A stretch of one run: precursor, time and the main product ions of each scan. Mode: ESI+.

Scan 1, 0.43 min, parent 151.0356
m/z:
86.993 128.019 105.003 110.009 146.030 82.014 100.025 123.014 87.994 129.022 118.035 96.988 106.004 88.991 111.010 130.016 107.001 147.032 101.026 83.016 112.007 119.036 124.015 125.012 148.028 97.990
I(rel):
100 82 79 60 27 25 22 22 17 14 13 12 12 12 9 8 7 6 5 5 4 4 3 3 3 3

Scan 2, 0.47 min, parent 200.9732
m/z:
162.994 144.983 126.973 108.962 163.994 153.010 134.999 164.991 190.989 116.988 98.978 146.981 128.971 181.004 110.960 154.971 138.973 172.979 84.960 191.990 127.974 155.008 145.985 136.000 109.962 82.982 136.997 154.011
I(rel):
100 32 31 30 25 23 21 21 21 16 13 10 9 9 7 7 7 7 6 6 6 6 6 5 4 4 4 3

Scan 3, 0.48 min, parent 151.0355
m/z:
86.993 105.003 128.019 110.009 82.014 123.014 146.030 100.024 96.988 129.020 87.994 118.035 88.990 106.004 107.001 111.010 130.016 101.027 97.989 124.015 83.015 147.030 102.022 112.006 119.036 84.011
I(rel):
100 73 69 41 27 25 25 21 18 13 13 13 12 11 7 7 7 5 4 4 4 3 3 3 3 3

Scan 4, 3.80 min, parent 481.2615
m/z:
481.262 120.081 129.101 86.096 136.075 173.128 175.116 116.070 295.112 187.107 281.133 123.079 104.051 157.133 150.056 155.078 124.076 84.080 166.084 197.133 187.144 141.103 183.149 225.111 147.117 253.102 130.065 168.086
I(rel):
100 10 9 9 9 9 6 5 5 5 5 5 4 4 4 4 4 4 4 4 4 4 4 4 4 4 4 4

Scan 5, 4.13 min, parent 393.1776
m/z:
243.088 288.122 301.130 244.095 289.126 302.134 245.098 257.103 290.133 214.098 86.096 187.073 391.202 258.124 173.135 129.099 256.089 228.114
I(rel):
100 87 83 47 25 11 8 7 4 4 3 3 3 3 3 3 2 2

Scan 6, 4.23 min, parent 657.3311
m/z:
468.250 470.266 344.174 593.332 469.253 594.338 657.332 343.165 345.179 655.315 471.269 124.076 591.314 592.319 467.241 215.140 595.342 86.098 346.185 120.082 136.077 531.235 466.232 129.102 229.154 180.102 84.082 217.138
I(rel):
100 73 56 45 44 40 38 36 34 23 17 16 16 15 14 10 10 8 7 7 6 6 6 6 6 5 5 5

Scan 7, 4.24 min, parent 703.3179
m/z:
468.249 516.253 639.321 703.316 344.172 640.325 469.254 345.180 515.245 393.224 517.254 343.166 638.309 124.075 641.333 470.263 532.246 346.182 394.225 397.178 466.232 567.293 180.102 518.258 331.168 375.219 514.237 502.248
I(rel):
100 79 75 74 60 50 37 36 30 26 26 22 18 13 11 11 10 9 7 6 6 6 6 5 5 5 4 4

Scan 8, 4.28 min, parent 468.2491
m/z:
344.173 345.177 285.160 343.165 468.249 271.144 286.164 346.179 283.146 225.140
I(rel):
100 25 20 20 10 4 3 3 3 3

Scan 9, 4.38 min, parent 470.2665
m/z:
345.181 470.266 346.188 344.175 166.087 180.102 467.283 285.158 468.283 126.091 286.144 303.168 145.099 271.148 468.327 467.190 347.180 178.085 81.069 283.143 119.088 257.126 312.146 450.205 242.175 243.113 227.177 284.109
I(rel):
100 61 31 26 25 16 13 10 9 8 8 7 7 7 7 7 6 6 6 6 6 6 6 5 5 5 5 5

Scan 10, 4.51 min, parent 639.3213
m/z:
344.174 343.166 639.321 468.250 345.177 515.245 469.253 516.250 470.263 346.180
I(rel):
100 43 40 29 25 12 9 6 4 3

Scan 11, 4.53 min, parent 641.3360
m/z:
344.174 641.336 345.180 470.266 343.166 516.253 639.321 468.250 471.269 346.184 517.256 515.245 469.253 518.255 166.087 472.272 180.103 285.160
I(rel):
100 75 74 61 43 39 30 23 18 15 13 9 7 4 4 3 2 2

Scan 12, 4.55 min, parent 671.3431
m/z:
355.169 466.234 168.102 337.158 291.172 166.087 468.248 637.305 467.237 373.176 639.318 356.172 124.076 273.160 148.076 180.101 344.174 299.140 150.091 545.255 640.322 374.183 512.220 638.308 293.185 343.169 338.163 513.228
I(rel):
100 88 43 39 34 34 33 32 26 25 24 21 20 20 16 16 16 16 9 9 9 9 9 8 8 8 8 8

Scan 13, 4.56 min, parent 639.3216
m/z:
344.174 345.180 343.166 470.266 639.321 516.253 468.250 515.245 346.183 469.253 471.268 517.256
I(rel):
100 49 44 33 33 23 23 10 8 7 7 6

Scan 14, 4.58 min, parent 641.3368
m/z:
344.174 345.181 641.336 470.266 343.167 516.253 639.322 468.250 471.269 346.185 517.256 515.245 469.252 166.087 180.102 518.255 472.271 98.061 285.161
I(rel):
100 75 66 57 46 36 28 20 18 17 12 8 6 4 3 3 3 2 2

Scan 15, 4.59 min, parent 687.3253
m/z:
516.254 687.325 345.182 517.257 346.185 518.253 166.086 180.102 98.060
I(rel):
100 85 54 28 12 10 4 3 2

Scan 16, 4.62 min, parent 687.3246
m/z:
516.253 687.325 345.181 517.257 346.185 518.255 333.063 166.086 397.123 379.248 180.102 273.159 98.061 344.174 337.159
I(rel):
100 76 49 29 12 9 8 4 4 4 3 3 3 2 2

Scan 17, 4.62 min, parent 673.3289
m/z:
639.320 466.233 514.236 468.249 355.167 640.325 591.316 467.235 180.103 344.173 333.064 343.166 168.102 513.226 337.159 469.250 638.308 301.156 150.093 464.220 124.076 362.161 592.318 515.233 361.197 299.140 345.179 293.189
I(rel):
100 88 65 57 54 49 49 44 42 36 31 30 29 26 25 22 22 21 21 19 18 18 16 16 15 14 14 13

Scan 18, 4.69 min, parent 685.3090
m/z:
344.174 343.166 685.308 345.177 515.245 514.237 637.305 516.248 466.234 638.311 346.180
I(rel):
100 39 24 20 18 9 7 6 5 3 2

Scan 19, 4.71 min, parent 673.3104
m/z:
344.175 343.167 345.179 468.250 673.307 671.294 470.263 301.157 548.224 469.251 346.183 547.219 471.266 180.103 302.159 549.228 124.076 500.232 166.086 355.166 466.228 502.254 168.103 181.106 299.148 514.239 621.287 324.104
I(rel):
100 51 48 46 43 33 25 19 16 13 11 10 10 10 8 8 6 5 4 4 4 4 4 4 3 3 3 3

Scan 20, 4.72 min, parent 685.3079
m/z:
344.173 343.166 345.177 685.308 515.244 514.237 516.247 637.305 466.236 638.308 346.180 517.249
I(rel):
100 43 24 23 17 10 8 6 6 4 2 2

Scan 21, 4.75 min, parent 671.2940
m/z:
344.174 343.166 671.293 468.250 345.179 301.156 470.267 548.223 469.252 547.219 302.162 166.086 650.219 346.185 668.224 271.145 467.246 549.226 373.177 471.275 669.224 285.163 180.103
I(rel):
100 51 31 28 25 20 9 8 8 6 4 4 3 3 3 2 2 2 2 2 2 2 2

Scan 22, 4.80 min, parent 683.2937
m/z:
343.166 344.170 683.292 464.220 512.222 465.225 513.227 345.171
I(rel):
100 26 14 6 4 4 3 3

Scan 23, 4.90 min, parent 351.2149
m/z:
182.117 122.096 293.167 164.109 351.212 180.102 98.061 119.087 217.097 245.165 183.120 181.102 120.080 124.076 197.133 123.100 349.164 79.055 147.080 173.099 313.183 143.085 165.090 206.082
I(rel):
100 73 18 14 12 11 10 6 5 5 4 4 4 4 4 3 3 3 3 3 3 3 3 3

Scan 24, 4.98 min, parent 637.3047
m/z:
466.235 467.237 345.143 299.140 281.101 637.301 468.243 377.232 344.174 464.212 301.154 379.244 300.142 331.164 512.218 381.261 289.153 378.234 379.170 332.169 359.220 282.109 450.201 131.086 346.154 343.166 303.169 166.086
I(rel):
100 39 38 28 20 18 12 11 10 9 8 8 8 8 7 6 6 6 6 5 5 5 5 5 5 5 4 4

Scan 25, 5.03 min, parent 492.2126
m/z:
492.214 460.188 490.196 413.324 462.179 343.186 119.087 95.086 180.106 249.118
I(rel):
100 6 2 2 2 2 2 2 1 1

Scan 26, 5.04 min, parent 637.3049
m/z:
512.220 344.174 466.233 637.304 464.219 345.142 513.224 343.165 465.223 510.206 299.140 467.238 511.214 301.158 635.290 468.244 450.208 514.222 348.204 515.247 303.172 420.232 148.076 346.131 180.100 429.164 298.131 369.191
I(rel):
100 87 69 45 37 37 31 30 28 27 24 21 17 16 13 12 11 10 8 8 7 7 7 7 7 7 6 6

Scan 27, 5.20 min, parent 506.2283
m/z:
506.228 472.119 474.202 218.078 503.241 159.081 199.147 84.080 469.248
I(rel):
100 3 3 2 2 1 1 1 1

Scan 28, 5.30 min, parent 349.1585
m/z:
286.132 301.156 287.137 302.163 241.133 213.102 227.117 243.150 285.127 228.126 271.106 215.117 288.139 224.105 272.113 303.165 242.140 349.160 269.126 214.106 180.100 273.122 244.150 226.113 211.099 229.134 198.128 157.100
I(rel):
100 41 28 25 21 21 18 18 11 9 8 8 7 6 6 6 5 4 4 4 4 4 3 3 3 3 3 3

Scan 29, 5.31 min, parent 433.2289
m/z:
433.229 355.316 309.126 431.277 415.220 132.999 431.207 239.121 105.071
I(rel):
100 12 11 9 6 4 4 4 3

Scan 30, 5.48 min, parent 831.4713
m/z:
831.471 773.433 656.390 813.461 455.178 270.108 714.425 621.360 814.462 301.102 184.206 283.092 431.180 774.433 755.416 619.350 657.397 756.432 775.432 697.415 504.321 679.395 502.319 680.388 456.179 715.440 343.259 277.104
I(rel):
100 51 34 33 31 22 16 14 14 13 13 11 11 11 11 10 9 9 8 7 7 6 6 6 6 6 6 6

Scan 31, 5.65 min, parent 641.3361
m/z:
180.102 303.170 181.105 304.174 351.174 516.250 124.076 345.182
I(rel):
100 32 11 5 5 4 4 3

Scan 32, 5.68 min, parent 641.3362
m/z:
180.102 303.170 181.105 304.174 516.252 351.174 124.076
I(rel):
100 28 11 5 4 3 3

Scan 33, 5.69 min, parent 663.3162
m/z:
313.152 202.084 361.155 325.153 663.319 373.157 314.159 315.168 203.091 362.166 326.161 327.166 194.059 180.102
I(rel):
100 75 65 49 37 26 24 22 10 10 7 6 6 6

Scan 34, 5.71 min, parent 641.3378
m/z:
180.102 303.171 181.106 351.174 304.174 516.253 305.185
I(rel):
100 14 10 5 3 3 2

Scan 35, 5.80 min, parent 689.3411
m/z:
180.102 351.172 181.105 349.159 301.157
I(rel):
100 12 11 7 6

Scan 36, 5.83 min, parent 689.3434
m/z:
180.102 349.158 301.155 181.105 351.174 516.245 350.160 352.179 653.093
I(rel):
100 14 11 9 5 5 4 3 2

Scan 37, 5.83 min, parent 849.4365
m/z:
849.437 791.396 411.151 270.109 674.355 638.389 793.392 792.405 210.219 429.163 795.448 813.465 195.116 732.394 469.197 387.149 639.385 675.364 733.396 676.348 831.428 715.385 814.463 714.382 794.398 832.439 796.455 755.412
I(rel):
100 23 20 16 15 14 13 13 12 12 10 10 10 10 9 9 8 8 7 7 6 6 5 5 5 5 5 5

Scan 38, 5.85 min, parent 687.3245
m/z:
180.103 301.155 349.158 516.251 181.107 302.162 625.101 350.158 345.178 351.171 352.183 653.101 343.170 130.086 166.088
I(rel):
100 28 23 13 8 6 4 4 4 4 3 3 3 3 3

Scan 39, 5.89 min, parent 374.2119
m/z:
302.187 292.204 209.129 293.188 218.128 275.176 132.021 208.145 358.250 126.055 210.114 303.192 150.033 125.072 189.165 274.194 343.226 219.117 294.185 276.181 107.087 95.086 134.018
I(rel):
100 66 54 52 22 15 11 11 10 9 7 5 5 5 5 5 4 4 4 4 3 3 3

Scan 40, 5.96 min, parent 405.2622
m/z:
405.262 184.045 315.191 186.042 387.248
I(rel):
100 23 9 6 6

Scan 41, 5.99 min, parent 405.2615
m/z:
405.261 184.043 384.332 333.205 105.069 109.101 157.103 166.029 252.231
I(rel):
100 19 7 7 6 5 5 5 5

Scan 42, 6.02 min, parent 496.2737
m/z:
414.300 415.304 210.113 184.073 262.145 437.193 196.074 161.133 438.197 302.172 368.294 416.308 304.197 496.268 276.161 458.117 175.146 303.184 119.085 224.127 145.103 236.129 456.129 147.115 109.104 230.152 216.137 263.152
I(rel):
100 36 28 21 17 14 7 7 6 6 5 5 5 4 4 3 3 3 3 3 3 3 3 3 3 3 3 3

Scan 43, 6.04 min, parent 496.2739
m/z:
414.302 415.303 184.073 210.112 196.074 262.142 416.309 437.196 165.090 368.295 263.148 276.160 224.128 290.176 302.177 496.275 264.162 435.187 303.178 137.134 98.098 216.141 455.218 131.087 238.147 304.191 346.239
I(rel):
100 31 26 23 19 14 12 10 9 8 8 7 6 6 6 5 5 5 5 4 4 4 4 4 4 4 4

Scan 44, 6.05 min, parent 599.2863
m/z:
599.288 540.275 555.299 556.299 541.281 467.247 468.257 496.280 557.302 481.253 542.277 554.282 553.289 484.240 562.218 143.084 407.335 507.346 511.312 161.130 526.267 453.232 373.248 454.247
I(rel):
100 30 20 11 8 5 4 4 3 3 3 2 2 2 2 2 2 2 2 2 2 2 2 2

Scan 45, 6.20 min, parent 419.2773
m/z:
419.276 401.264 387.250 402.267 315.193 369.240 403.275 388.256 370.242 400.247
I(rel):
100 17 11 7 5 5 3 3 3 2

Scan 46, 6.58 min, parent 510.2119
m/z:
258.013 260.011 203.106 228.986 230.984 202.100 259.016 261.014 180.103 178.087 201.091 146.061 218.119 189.091 290.021 215.106 196.074 162.069 288.024 386.270 260.129 262.144 175.075 179.094 240.987 242.986 204.110 116.107
I(rel):
100 86 25 22 17 12 11 10 10 10 9 9 8 8 8 7 7 7 7 6 6 5 5 5 5 4 4 4

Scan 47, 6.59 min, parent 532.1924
m/z:
532.189 530.187 196.073 443.119
I(rel):
100 99 4 3

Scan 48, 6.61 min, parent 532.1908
m/z:
530.186 532.188 196.072 445.116 443.125 475.277
I(rel):
100 97 8 5 4 2

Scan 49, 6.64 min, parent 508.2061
m/z:
258.013 260.011 228.987 230.985 203.107 178.086 259.016 202.100 180.102 146.061 288.024 201.092 218.121 261.014 162.069 386.269 139.113 240.986 290.022 189.092 151.076 175.076 204.111 217.121 179.093 243.137 176.084 300.024
I(rel):
100 84 24 21 20 11 9 9 9 8 7 6 6 6 6 6 6 5 5 5 5 4 4 4 4 4 4 4

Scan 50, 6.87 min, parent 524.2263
m/z:
258.014 260.011 230.983 178.086 184.073 228.988 203.109 202.097 146.059 302.041 215.108 304.037 175.075 176.083 259.012 205.121 151.074 386.265 267.004 218.119 180.103 522.290 369.242 201.092 95.085 242.985 240.986 179.095
I(rel):
100 81 21 21 18 14 13 13 11 10 9 9 8 8 8 8 8 8 8 7 7 7 7 6 6 6 6 5

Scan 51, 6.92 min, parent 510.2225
m/z:
260.011 258.013 184.074 203.109 228.987 388.282 104.108 230.985 261.017 146.062 240.987 508.379 288.027 175.077 162.069 242.984 179.095 371.260 124.998 189.094 248.010 470.211 178.088 259.016 246.012 163.070 389.289 372.266
I(rel):
100 95 45 43 29 23 20 18 17 17 15 15 15 14 13 13 12 11 11 10 10 10 10 9 9 8 8 8

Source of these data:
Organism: Kyphosus
Mass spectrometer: maXis
Preparation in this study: Digesta homogenized in 50% MeOH/H2O (1:20 w/v), extracted at 4 C, dried, reconstituted with sulfadimethoxine internal standard. Kinetex polar C18 column, water/acetonitrile with 0.1% formic acid, Bruker maXis HD qToF, ESI positive, DDA.
Material: gut digesta
Extract: 50% MeOH/H2O
Gut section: hindgut 3
Method: polar C18, ESI positive, DDA, maXis HD
Study: Fishgut Samples from Kona June 2019
